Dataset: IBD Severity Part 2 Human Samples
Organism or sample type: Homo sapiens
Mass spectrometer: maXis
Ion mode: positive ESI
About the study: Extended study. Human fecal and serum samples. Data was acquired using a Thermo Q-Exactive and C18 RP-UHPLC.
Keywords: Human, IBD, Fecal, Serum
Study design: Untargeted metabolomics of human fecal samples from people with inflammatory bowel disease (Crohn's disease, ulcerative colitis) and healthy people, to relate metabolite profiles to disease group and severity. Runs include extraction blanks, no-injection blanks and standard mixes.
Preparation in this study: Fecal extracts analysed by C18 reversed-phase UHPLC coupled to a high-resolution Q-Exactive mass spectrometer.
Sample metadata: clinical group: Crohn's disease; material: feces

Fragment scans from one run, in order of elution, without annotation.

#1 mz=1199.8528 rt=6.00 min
mz_values = { 155.0695,205.1091,357.2812,413.2653,415.2821,416.2851,417.2893,433.2935,434.2955,608.4207,608.9196,807.5743,808.5788,809.5819,810.5814 };
intensity_values = { 41,21,21,74,970,237,31,147,47,36,27,1000,525,143,23 };

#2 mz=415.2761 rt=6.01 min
mz_values = { 93.0719,95.0853,119.0851,133.1021,135.1142,145.1014,147.1165,161.1337,175.1465,195.1383,215.1795,243.2098,357.2770,358.2823,395.2235,396.2293,413.2390,415.2808 };
intensity_values = { 71,117,90,62,67,78,139,86,61,67,64,62,221,193,177,71,249,1000 };

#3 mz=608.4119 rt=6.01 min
mz_values = { 247.1709,357.2790,358.2817,359.2793,402.2613,403.2683,403.7690,411.2644,412.2698,412.7707,413.2792,421.2788,421.7798,431.2487,449.2595,467.2621,599.4134,608.4202 };
intensity_values = { 32,1000,300,26,32,41,23,66,77,45,27,54,25,35,79,57,35,147 };

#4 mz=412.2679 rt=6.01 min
mz_values = { 95.0859,107.0859,109.1004,135.1160,147.1143,161.1339,201.1602,203.1778,215.1794,221.1528,243.2101,261.1870,275.2036,339.2724,355.2589,357.2786,358.2820,395.2249 };
intensity_values = { 73,51,43,52,44,58,44,51,79,58,44,45,59,53,51,1000,373,44 };

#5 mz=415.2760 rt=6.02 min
mz_values = { 105.0703,107.0857,119.0831,121.1009,133.1003,147.1171,149.1334,161.1317,195.1364,201.1618,221.1561,355.2617,357.2772,358.2805,395.2259,396.2321,413.2647,415.2807 };
intensity_values = { 65,93,51,66,96,111,62,51,66,96,58,51,294,119,110,54,262,1000 };

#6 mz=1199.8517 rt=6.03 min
mz_values = { 155.0701,177.0727,191.0881,205.1073,249.1375,331.1358,367.1585,381.1742,395.1903,413.2646,414.2711,415.2821,416.2834,433.2929,807.5734,808.5786,809.5848,810.5915 };
intensity_values = { 270,41,109,131,75,63,49,80,48,134,60,843,215,109,1000,454,113,52 };

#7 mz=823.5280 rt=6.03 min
mz_values = { 137.0612,155.0708,356.2914,357.2769,373.2772,431.2549,432.2655,435.2448,437.2571,447.2407,449.2566,467.2656,626.3863,627.3928,628.3919,757.5134,821.5201,823.5380 };
intensity_values = { 56,72,55,142,44,152,62,96,123,88,215,68,81,100,93,46,287,1000 };

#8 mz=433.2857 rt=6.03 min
mz_values = { 105.0708,109.1000,121.1009,133.1025,135.1159,147.1160,149.1326,177.1281,181.1234,187.1516,215.1804,357.2794,358.2820,395.2274,396.2311,413.2369,414.2330,431.2461 };
intensity_values = { 96,114,83,73,176,73,142,81,87,71,115,494,140,463,90,810,225,1000 };

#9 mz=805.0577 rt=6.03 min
mz_values = { 357.2704,413.2679,414.2698,415.2831,416.2875,417.2885,433.2928,434.2944,608.4203,608.9205,609.4189 };
intensity_values = { 35,229,50,1000,224,35,161,43,69,56,26 };

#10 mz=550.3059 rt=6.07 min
mz_values = { 429.2268,437.2639,532.3090,533.3029,547.3571,550.3130 };
intensity_values = { 61,106,318,119,65,1000 };

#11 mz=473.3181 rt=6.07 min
mz_values = { 80.9462,227.1790,429.2318,431.2528,447.2375,449.2607,470.3639,471.2646,471.3133,473.3241 };
intensity_values = { 96,54,62,74,75,55,57,46,128,1000 };

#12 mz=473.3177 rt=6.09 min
mz_values = { 397.3134,431.2504,437.2569,449.2540,471.3035,473.3229 };
intensity_values = { 47,33,28,62,103,1000 };

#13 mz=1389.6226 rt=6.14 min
mz_values = { 111.0482,143.0697,155.0696,173.0807,191.0898,199.0990,205.1066,213.1162,249.1312,293.1621,331.1425,367.1593,381.1733,382.1784,395.1898,411.1880,439.2206,557.2424 };
intensity_values = { 68,76,1000,207,223,63,427,113,90,67,114,212,162,84,129,86,84,87 };

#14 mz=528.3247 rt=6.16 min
mz_values = { 119.0850,135.1159,136.0386,147.1153,149.1323,154.0488,161.1322,175.1483,177.1279,201.1639,215.1790,229.1596,236.0928,243.2099,321.2566,339.2686,492.3088,493.3112 };
intensity_values = { 172,240,150,179,178,182,171,139,219,207,378,237,411,178,341,561,1000,503 };

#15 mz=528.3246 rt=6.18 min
mz_values = { 121.0998,135.1163,149.1323,154.0495,159.1152,161.1337,177.1259,201.1664,215.1789,218.0807,229.1584,236.0909,297.2580,321.2560,339.2683,340.2718,492.3102,493.3142 };
intensity_values = { 151,171,151,156,148,135,111,145,157,173,195,286,118,253,487,183,1000,396 };

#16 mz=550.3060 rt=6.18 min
mz_values = { 397.2823,453.0898,532.3044,533.3093,548.3026,550.3135 };
intensity_values = { 18,17,194,70,22,1000 };

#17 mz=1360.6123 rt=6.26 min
mz_values = { 141.0538,155.0699,156.0729,159.0671,173.0809,191.0907,199.0966,205.1049,231.1226,249.1354,293.1607,331.1336,367.1620,381.1742,382.1790,395.1935,425.2077,497.2579 };
intensity_values = { 105,1000,177,102,373,122,124,348,119,217,130,85,98,267,82,161,88,88 };

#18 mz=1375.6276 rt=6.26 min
mz_values = { 141.0534,155.0704,156.0720,159.0667,173.0809,191.0920,199.0970,205.1055,213.1122,231.1251,249.1334,367.1563,381.1731,395.1935,396.1953,425.2005,439.2192,557.2332 };
intensity_values = { 266,1000,106,106,464,277,184,439,138,110,159,147,381,150,111,109,193,112 };

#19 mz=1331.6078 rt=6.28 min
mz_values = { 141.0564,155.0685,156.0731,173.0822,191.0927,199.0929,205.1092,213.1111,249.1366,263.1516,331.1358,345.1526,367.1580,381.1743,389.1794,395.1906,439.2101,571.2572 };
intensity_values = { 127,1000,105,295,158,97,393,218,87,90,97,113,224,263,81,86,79,111 };

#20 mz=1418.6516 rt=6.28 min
mz_values = { 155.0700,156.0758,173.0802,191.0939,199.0968,205.1079,213.1159,231.1231,249.1322,263.1495,331.1395,367.1559,381.1788,395.1902,425.1970,439.2149,557.2491,615.2889 };
intensity_values = { 1000,197,130,147,239,489,125,120,126,144,106,131,194,255,101,102,123,111 };

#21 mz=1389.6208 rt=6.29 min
mz_values = { 155.0695,156.0748,173.0816,187.0958,191.0896,199.0978,205.1075,213.1119,231.1238,249.1361,293.1613,313.1270,367.1646,381.1793,389.1777,395.1907,425.2047,439.2176 };
intensity_values = { 1000,113,130,72,85,90,370,67,111,144,73,75,131,144,77,79,78,73 };

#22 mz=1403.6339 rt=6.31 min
mz_values = { 125.0591,141.0530,143.0704,155.0695,173.0789,191.0905,205.1054,206.1140,213.1099,235.1201,249.1331,313.1295,331.1424,367.1541,381.1733,395.1913,403.2017,425.1996 };
intensity_values = { 90,150,104,1000,277,187,367,104,101,76,121,101,148,133,297,136,78,133 };

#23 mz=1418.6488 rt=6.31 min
mz_values = { 125.0579,155.0717,173.0821,187.0973,191.0914,192.0924,199.0957,205.1061,206.1114,213.1118,249.1358,293.1608,331.1397,367.1597,381.1750,382.1795,411.1821,425.1980 };
intensity_values = { 69,1000,150,99,177,105,180,511,123,140,123,87,213,237,221,94,79,170 };

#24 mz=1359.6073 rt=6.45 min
mz_values = { 155.0695,173.0798,191.0916,205.1057,206.1105,213.1129,217.1085,231.1194,235.1208,249.1313,293.1554,299.1078,331.1368,367.1601,381.1726,395.1892,411.1851,425.2049 };
intensity_values = { 1000,161,174,532,92,141,71,98,81,169,93,66,196,183,341,156,88,66 };

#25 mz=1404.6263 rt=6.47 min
mz_values = { 125.0619,141.0544,155.0708,156.0736,173.0807,191.0910,205.1068,213.1111,231.1214,235.1172,249.1333,263.1464,331.1385,345.1496,367.1559,381.1811,439.2140,629.3018 };
intensity_values = { 114,137,1000,99,136,224,369,102,137,129,213,67,62,56,108,108,80,102 };

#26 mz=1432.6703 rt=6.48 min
mz_values = { 125.0585,133.0827,141.0532,155.0690,159.0623,173.0806,205.1075,206.1115,213.1155,217.1073,235.1151,249.1328,263.1516,367.1590,381.1775,395.1892,425.2065,557.2506 };
intensity_values = { 113,99,83,1000,95,404,402,108,131,99,152,302,90,160,238,101,128,95 };

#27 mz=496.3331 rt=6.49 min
mz_values = { 86.0955,104.1071,105.1118,124.9991,184.0730,185.0760,186.0787,258.1113,313.2737,478.3301,496.3402 };
intensity_values = { 134,386,21,100,1000,67,24,42,45,26,75 };

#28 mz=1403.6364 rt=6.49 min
mz_values = { 113.0581,155.0699,173.0812,191.0901,199.0974,205.1077,213.1154,231.1222,249.1317,353.1407,367.1633,381.1792,389.1789,395.1920,425.1996,439.2199,483.2418,557.2380 };
intensity_values = { 87,1000,179,116,103,455,240,100,223,137,119,288,65,89,65,136,74,72 };

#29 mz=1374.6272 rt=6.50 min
mz_values = { 133.0839,141.0535,143.0683,155.0689,173.0797,191.0882,199.0912,205.1068,213.1125,217.1087,249.1311,331.1275,367.1577,381.1723,395.1901,439.2195,543.2255,571.2570 };
intensity_values = { 98,128,88,1000,98,124,120,473,161,129,147,82,175,260,193,103,95,107 };

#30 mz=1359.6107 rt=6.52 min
mz_values = { 141.0542,155.0707,173.0788,191.0906,199.0991,205.1066,206.1097,213.1106,249.1338,331.1435,345.1504,363.1604,367.1604,381.1791,382.1775,395.1894,439.2140,615.2935 };
intensity_values = { 92,1000,170,208,200,454,74,106,221,75,87,98,135,196,87,78,70,73 };

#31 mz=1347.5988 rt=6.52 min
mz_values = { 99.0433,133.0829,141.0571,155.0700,156.0713,173.0807,191.0911,199.0968,205.1072,213.1142,231.1248,249.1332,331.1377,367.1674,381.1739,395.1835,439.2199,629.3040 };
intensity_values = { 118,73,99,1000,98,161,191,122,502,260,131,114,82,127,197,87,100,100 };

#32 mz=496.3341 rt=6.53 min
mz_values = { 86.0953,104.1063,125.0009,184.0731,185.0778,313.2725,374.1310,375.1452,402.1327,413.1960,420.1476,430.1999,448.2094,458.1920,476.2080,477.2119,493.3498,494.2199 };
intensity_values = { 50,316,74,1000,58,56,49,39,64,51,59,37,44,70,104,50,98,51 };

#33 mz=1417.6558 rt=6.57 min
mz_values = { 141.0537,155.0705,173.0795,191.0902,199.0871,205.1070,213.1077,235.1145,249.1320,263.1506,331.1383,367.1598,381.1735,382.1733,395.1969,439.2220,557.2495,615.3135 };
intensity_values = { 116,1000,364,153,73,486,116,137,171,85,93,88,315,72,164,160,95,67 };

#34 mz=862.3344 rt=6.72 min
mz_values = { 141.0496,151.0787,155.0670,177.0582,219.0667,220.0682,327.1180,491.2332,608.2568,626.2735,627.2782,628.2689,644.2847,645.2854,672.9995 };
intensity_values = { 49,48,49,72,1000,128,82,57,71,385,277,53,415,233,70 };

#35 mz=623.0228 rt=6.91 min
mz_values = { 239.1396,257.1512,258.1569,289.9463,294.0880,331.9550,353.9530,393.9720,413.9743,415.9708,455.9851,475.9927,477.9873,478.9883,540.0058,541.0027,558.0191,623.0319 };
intensity_values = { 172,317,80,72,57,92,70,206,124,147,120,230,355,59,1000,100,290,957 };

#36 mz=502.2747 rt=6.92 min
mz_values = { 397.2400,398.2508,415.2067,415.2509,416.2588,417.2514,418.2688,425.2654,433.2624,434.2667,435.2827,451.2725,452.2775,453.2799,455.2637,469.2838 };
intensity_values = { 340,31,23,538,102,41,22,22,564,180,22,1000,203,34,21,48 };

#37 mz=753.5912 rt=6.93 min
mz_values = { 135.1169,149.1324,151.1485,163.1484,169.1206,177.1633,181.1213,195.1384,223.1704,245.2271,249.1842,263.1999,323.2733,341.2828,342.2846,359.2947,360.2987,361.3086 };
intensity_values = { 69,83,35,65,70,104,47,92,35,35,66,64,90,135,78,1000,263,35 };

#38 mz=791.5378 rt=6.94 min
mz_values = { 141.0522,155.0685,397.2365,415.2523,416.2529,433.2630,434.2701,451.2713,452.2760,453.2559,479.2257,580.5823,791.5453 };
intensity_values = { 48,48,27,281,81,415,87,1000,384,43,29,39,811 };

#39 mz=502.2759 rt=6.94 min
mz_values = { 397.2404,398.2436,415.2518,416.2538,417.2507,433.2616,434.2677,451.2729,452.2767,453.2783,469.2817,474.2882,499.3783 };
intensity_values = { 216,84,548,79,31,707,205,1000,206,61,21,31,26 };

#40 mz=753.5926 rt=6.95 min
mz_values = { 95.0834,109.0999,135.1140,149.1310,163.1466,169.1249,181.1217,195.1393,249.1821,263.2019,323.2695,324.2744,341.2817,342.2851,359.2949,360.2995,361.3048,619.2054 };
intensity_values = { 44,46,77,104,153,65,53,87,61,67,91,43,191,78,1000,294,51,41 };

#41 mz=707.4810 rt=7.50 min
mz_values = { 89.0609,133.0855,220.9537,425.1397 };
intensity_values = { 1000,807,548,606 };

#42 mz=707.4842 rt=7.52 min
mz_values = { 188.0890,707.4943 };
intensity_values = { 34,1000 };

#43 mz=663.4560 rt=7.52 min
mz_values = { 122.0652,262.9213,320.8843,558.0779 };
intensity_values = { 787,1000,988,713 };

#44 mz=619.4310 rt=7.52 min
mz_values = { 125.9913,208.9645,268.9778,331.9524,334.9368,351.9569,373.9650,393.9668,395.9706,413.9789,415.9710,455.9853,457.9789,475.9926,477.9901,540.0052,541.0049,558.0126 };
intensity_values = { 62,51,51,153,51,72,71,210,64,135,184,183,105,190,395,1000,73,191 };

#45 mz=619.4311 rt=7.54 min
mz_values = { 291.9388,331.9539,351.9582,353.9630,373.9679,393.9664,395.9618,413.9736,415.9771,455.9843,475.9928,477.9904,478.9799,494.0098,540.0052,541.0115,558.0137,619.4388 };
intensity_values = { 32,85,38,26,43,107,34,78,97,111,151,204,41,27,712,41,245,1000 };

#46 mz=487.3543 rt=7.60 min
mz_values = { 263.0454,264.0516,305.1669,319.1100,320.1160,337.1185,375.1711,376.1747,431.2318,487.3607 };
intensity_values = { 205,46,38,357,52,21,452,80,14,1000 };

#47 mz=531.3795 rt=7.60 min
mz_values = { 64.9773,80.9489,276.0031,347.1891,426.9190,531.3853 };
intensity_values = { 23,16,14,21,13,1000 };

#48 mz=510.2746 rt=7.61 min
mz_values = { 420.8528,443.8527,453.2191,454.2243,455.2282,475.2185,510.2820 };
intensity_values = { 67,64,445,71,81,59,1000 };

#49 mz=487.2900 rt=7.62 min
mz_values = { 243.0721,263.0463,264.0491,319.1093,320.1140,321.1167,337.1158,375.1727,376.1760,377.1788,393.1827,431.2358 };
intensity_values = { 24,602,93,1000,184,23,35,840,292,42,33,116 };

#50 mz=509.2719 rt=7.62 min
mz_values = { 220.1915,283.2622,397.1594,453.2177,454.2168,471.2210,507.2675 };
intensity_values = { 98,113,151,1000,294,103,150 };

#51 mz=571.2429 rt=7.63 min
mz_values = { 509.2783,515.1885,525.2392,526.2566,531.2584,532.2714,543.2620,561.2844,562.2776 };
intensity_values = { 126,65,174,52,1000,333,97,149,136 };

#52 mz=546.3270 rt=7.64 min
mz_values = { 264.0471,319.1093,320.1157,375.1731,376.1753,431.2321,453.2261,509.2791,510.2774,510.3158 };
intensity_values = { 58,412,103,1000,197,196,54,445,63,55 };

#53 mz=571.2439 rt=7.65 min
mz_values = { 123.0415,226.9496,469.1700,509.2790,510.2708,525.2402,526.2477,531.2634,532.2675,533.2783,543.2466,544.2548,549.2629,561.2599,562.2795,571.2462 };
intensity_values = { 40,39,40,189,39,92,61,1000,229,55,68,69,48,178,67,103 };

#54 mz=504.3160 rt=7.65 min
mz_values = { 263.0423,319.1082,367.0677,375.1748,376.1757,431.2342,453.2155,488.2963 };
intensity_values = { 118,454,110,1000,226,141,236,156 };

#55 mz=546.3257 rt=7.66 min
mz_values = { 149.0562,263.0461,319.1113,375.1716,376.1768,431.2366,453.2125,487.2962,509.2779,510.2853,511.6518 };
intensity_values = { 47,69,234,1000,447,258,64,83,571,57,46 };

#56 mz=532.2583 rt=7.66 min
mz_values = { 98.9756,312.9262,376.1778,432.2352,529.2900,532.2614 };
intensity_values = { 55,57,124,122,60,1000 };

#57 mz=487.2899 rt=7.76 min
mz_values = { 263.0467,264.0486,281.0546,319.1090,320.1115,321.1132,337.1240,338.1212,375.1721,376.1777,377.1779,393.1811,431.2336,485.1091 };
intensity_values = { 659,110,20,891,174,38,44,34,1000,201,27,28,90,146 };

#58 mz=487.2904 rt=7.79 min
mz_values = { 243.0858,263.0157,263.0466,264.0493,265.0491,311.2969,319.1094,320.1136,321.1142,374.8480,375.1720,376.1800,377.1784,431.2344,432.2371,485.1108 };
intensity_values = { 27,34,580,100,29,33,999,215,43,35,1000,183,50,72,27,83 };

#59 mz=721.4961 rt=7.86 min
mz_values = { 513.2758 };
intensity_values = { 1000 };

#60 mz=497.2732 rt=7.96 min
mz_values = { 89.0635,109.1065,158.9608,309.1273,441.2126,477.2467 };
intensity_values = { 776,750,776,947,1000,802 };

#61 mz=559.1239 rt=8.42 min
mz_values = { 119.0850,158.9642,223.0679,227.0506,285.0120,299.0643,301.0555,301.2076,355.0654,357.0653,358.0722,559.1304 };
intensity_values = { 17,24,18,14,34,16,20,15,17,37,14,1000 };

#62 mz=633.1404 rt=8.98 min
mz_values = { 184.8890,223.0694,224.0750,268.9893,285.0098,355.0693,356.0626,357.0662,373.1030 };
intensity_values = { 358,564,294,480,539,377,397,1000,377 };

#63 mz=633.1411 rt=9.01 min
mz_values = { 209.0338,223.0650,225.0423,226.0670,227.0424,269.0005,285.0156,286.0085,287.0040,299.0625,301.0595,305.0191,342.0218,355.0670,356.0673,357.0658,358.0650,373.0953 };
intensity_values = { 349,705,434,324,262,320,265,505,336,531,369,233,333,673,757,1000,314,343 };

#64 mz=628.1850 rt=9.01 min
mz_values = { 73.0471,223.0641,225.0532,266.9985,281.0491,285.0131,287.0034,299.0611,300.0678,331.1026,341.0179,355.0706,356.0708,357.0692,359.0297,371.1000,372.1013,429.0934 };
intensity_values = { 109,391,76,136,147,156,57,271,83,57,109,1000,169,154,104,104,89,53 };

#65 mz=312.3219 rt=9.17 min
mz_values = { 88.0749,93.0685,95.0859,97.1018,102.0916,153.1182,218.8687,254.2802,312.3254 };
intensity_values = { 93,118,113,83,53,53,67,53,1000 };

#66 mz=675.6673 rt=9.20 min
mz_values = { 95.0860,97.1007,107.0858,109.1017,111.1175,135.1171,142.1202,149.1307,191.1773,198.1876,226.2138,268.2627,303.3046,304.3128,321.3145,322.3178,338.3419,339.3448 };
intensity_values = { 43,64,35,65,57,56,57,50,35,38,39,35,97,32,261,58,1000,294 };

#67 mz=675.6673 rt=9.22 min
mz_values = { 83.0856,95.0843,97.1013,111.1153,121.1000,125.1330,135.1154,137.1329,149.1318,198.1849,268.2645,303.3050,304.3055,321.3155,322.3164,338.3421,339.3448,340.3483 };
intensity_values = { 36,33,36,40,40,36,36,39,55,33,34,128,35,278,55,1000,294,37 };

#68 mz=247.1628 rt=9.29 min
mz_values = { 66.0332,83.0608,107.0617,124.0862,125.0876,148.0855,165.1107 };
intensity_values = { 101,60,52,1000,96,200,54 };

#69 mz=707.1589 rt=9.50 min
mz_values = { 80.9473,167.0543,225.0408,225.0627,284.8133,285.0131,300.0674,301.0560,355.0682,356.0687,357.0710,358.0653,359.0312,361.0257,371.1054,374.1053,431.1003,446.7119 };
intensity_values = { 391,266,431,286,452,488,379,443,565,665,1000,286,573,512,371,484,274,460 };

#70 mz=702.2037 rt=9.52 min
mz_values = { 149.0464,223.0635,225.0453,281.0511,285.0102,299.0615,300.0636,341.0170,355.0702,356.0732,357.0699,359.0317,360.0283,371.1016,372.1029,429.0869,430.0878,445.1139 };
intensity_values = { 190,499,220,159,300,591,159,122,1000,395,336,426,220,343,125,369,133,164 };

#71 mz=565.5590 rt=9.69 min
mz_values = { 80.9472,229.1426,281.2965,282.2797,283.2829,284.8210,299.3081,309.3218,310.3116,311.3110,312.3230,327.1611,327.3364,328.3439,563.4130 };
intensity_values = { 87,36,224,1000,348,68,241,71,802,207,36,37,160,79,53 };

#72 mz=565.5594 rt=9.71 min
mz_values = { 64.9763,123.0396,184.8880,200.9494,223.0946,235.1327,251.0882,281.2948,282.2794,283.2851,284.2794,299.3054,300.3103,309.3286,310.3110,311.3087,327.3351,336.9908 };
intensity_values = { 47,48,79,51,47,56,44,164,873,279,61,251,56,186,1000,195,111,50 };

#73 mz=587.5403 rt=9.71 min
mz_values = { 80.9489,123.0389,158.9600,184.8891,185.8871,300.1411,419.2052,585.4799 };
intensity_values = { 1000,438,518,504,496,431,423,431 };

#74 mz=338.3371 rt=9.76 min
mz_values = { 67.0539,69.0690,71.0852,79.0528,81.0693,83.0851,88.0753,93.0684,95.0844,97.0637,97.1004,100.0749,107.0860,109.1011,111.0796,121.1006,135.1165,149.1329 };
intensity_values = { 302,750,265,271,346,1000,416,447,477,509,735,483,509,371,243,445,354,246 };
